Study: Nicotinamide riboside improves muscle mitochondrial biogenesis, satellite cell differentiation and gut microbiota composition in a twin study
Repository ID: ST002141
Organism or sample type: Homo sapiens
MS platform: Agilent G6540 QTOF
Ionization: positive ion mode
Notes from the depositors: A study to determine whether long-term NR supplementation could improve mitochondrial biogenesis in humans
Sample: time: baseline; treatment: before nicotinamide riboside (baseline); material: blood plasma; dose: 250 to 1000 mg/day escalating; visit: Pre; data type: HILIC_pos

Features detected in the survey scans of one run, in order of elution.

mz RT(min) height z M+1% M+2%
165.111 7.86 5.6e2 - - -
103.050 7.86 4.0e2 - - -
64.015 7.88 1.2e3 - - -
537.535 7.88 1.0e3 - - -
227.176 7.88 5.3e2 - - -
513.419 7.89 4.8e2 - - -
437.346 7.91 4.3e2 - - -
203.066 7.92 3.8e2 - - -
380.337 7.93 7.9e2 - - -
146.080 7.93 4.5e2 - - -
308.914 7.94 1.2e3 - - -
675.674 7.94 8.4e2 - - -
225.131 7.94 5.8e2 - - -
780.635 7.94 4.9e2 - - -
239.082 7.94 4.1e2 - - -
382.883 7.95 1.6e3 - - -
263.087 7.95 1.4e3 - - -
366.909 7.95 1.3e3 - - -
276.196 7.95 1.1e3 - - -
381.873 7.95 1.0e3 - - -
387.839 7.95 7.8e2 - - -
284.914 7.95 6.3e2 - - -
450.887 7.95 6.3e2 - - -
502.831 7.95 6.0e2 - - -
279.158 7.95 5.0e2 - - -
169.062 7.95 4.9e2 - - -
235.090 7.95 4.8e2 - - -
507.783 7.95 4.6e2 - - -
105.954 7.96 1.3e3 - - -
114.091 7.96 4.7e2 - - -
236.947 7.96 4.6e2 - - -
257.223 7.96 4.5e2 - - -
276.964 7.96 4.3e2 - - -
160.060 7.96 4.2e2 - - -
142.938 7.97 8.8e2 - - -
226.159 7.97 5.8e2 - - -
137.071 7.97 5.8e2 - - -
202.996 7.97 4.3e2 - - -
234.948 7.98 9.6e2 - - -
377.326 7.98 5.4e2 - - -
